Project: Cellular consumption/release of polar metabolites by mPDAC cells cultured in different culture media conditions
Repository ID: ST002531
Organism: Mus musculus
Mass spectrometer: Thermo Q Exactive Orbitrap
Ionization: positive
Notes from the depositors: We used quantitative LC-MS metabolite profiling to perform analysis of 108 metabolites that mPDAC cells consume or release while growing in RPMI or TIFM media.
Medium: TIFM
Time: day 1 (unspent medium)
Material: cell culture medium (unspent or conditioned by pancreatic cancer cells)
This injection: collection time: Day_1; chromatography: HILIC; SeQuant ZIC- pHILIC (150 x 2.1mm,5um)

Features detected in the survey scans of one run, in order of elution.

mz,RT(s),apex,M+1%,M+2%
259.117,878,2.9e5,-,-
865.330,878,1.2e5,-,-
163.109,878,1.2e5,-,-
184.731,878,9.6e4,-,-
185.129,878,9.4e4,-,-
192.272,878,9.2e4,-,-
213.160,878,7.5e4,-,-
150.226,878,7.1e4,-,-
104.427,878,6.7e4,-,-
102.889,878,6.6e4,-,-
138.055,878,6.4e4,-,-
83.753,878,5.2e4,-,-
82.284,878,4.9e4,-,-
753.789,880,1.6e5,-,-
638.010,880,1.4e5,-,-
256.783,880,1.0e5,-,-
523.469,880,9.8e4,-,-
158.093,880,8.9e4,-,-
168.123,880,8.7e4,-,-
85.222,880,8.6e4,-,-
287.219,880,8.2e4,-,-
138.067,880,7.9e4,-,-
85.225,880,7.9e4,-,-
90.042,880,6.6e4,-,-
74.237,880,6.6e4,-,-
74.235,880,6.1e4,-,-
81.563,880,6.0e4,-,-
74.219,880,5.2e4,-,-
203.121,881,5.2e5,-,-
163.129,881,2.0e5,-,-
271.362,881,9.7e4,-,-
250.889,881,9.7e4,-,-
155.107,881,9.5e4,-,-
411.560,881,9.0e4,-,-
165.625,881,8.9e4,-,-
162.562,881,8.7e4,-,-
125.920,881,8.1e4,-,-
76.076,881,7.6e4,-,-
99.431,881,7.5e4,-,-
119.329,881,7.0e4,-,-
97.533,881,6.7e4,-,-
115.618,881,6.4e4,-,-
320.605,881,6.3e4,-,-
108.151,881,6.3e4,-,-
88.778,881,6.2e4,-,-
74.540,881,5.8e4,-,-
74.079,882,7.7e5,-,-
181.104,882,3.4e5,-,-
181.155,882,3.4e5,-,-
225.103,882,2.7e5,-,-
159.496,882,2.4e5,-,-
423.998,882,2.1e5,-,-
662.514,882,1.4e5,-,-
90.089,882,1.4e5,-,-
168.776,882,8.0e4,-,-
437.021,882,7.5e4,-,-
98.844,882,7.2e4,-,-
113.242,882,7.1e4,-,-
340.918,882,7.0e4,-,-
237.907,882,7.0e4,-,-
71.804,882,6.6e4,-,-
94.785,882,5.6e4,-,-
73.611,882,5.5e4,-,-
181.157,883,3.7e5,-,-
586.863,883,9.9e4,-,-
384.583,883,8.6e4,-,-
160.181,883,8.2e4,-,-
114.092,883,6.5e4,-,-
144.157,883,6.4e4,-,-
87.603,883,5.7e4,-,-
181.150,884,8.6e5,-,-
262.145,884,1.1e5,-,-
159.114,884,8.7e4,-,-
130.864,884,7.8e4,-,-
116.015,884,7.7e4,-,-
158.611,884,7.0e4,-,-
126.608,884,6.1e4,-,-
98.002,884,6.0e4,-,-
181.161,885,6.5e5,-,-
181.121,885,4.2e5,-,-
400.888,885,1.8e5,-,-
464.358,885,8.6e4,-,-
213.095,885,7.8e4,-,-
260.870,885,6.0e4,-,-
181.113,887,5.4e5,-,-
74.097,887,3.6e5,-,-
384.323,887,8.4e4,-,-
301.951,887,6.7e4,-,-
637.987,888,1.7e5,-,-
356.372,888,7.3e4,-,-
164.137,888,6.9e4,-,-
245.196,888,5.8e4,-,-
261.106,888,5.5e4,-,-
76.094,888,5.0e4,-,-
79.115,888,3.9e4,-,-
98.837,889,4.9e4,-,-
157.081,890,9.0e4,-,-
198.113,890,8.1e4,-,-
159.490,890,6.9e4,-,-
274.937,890,5.8e4,-,-
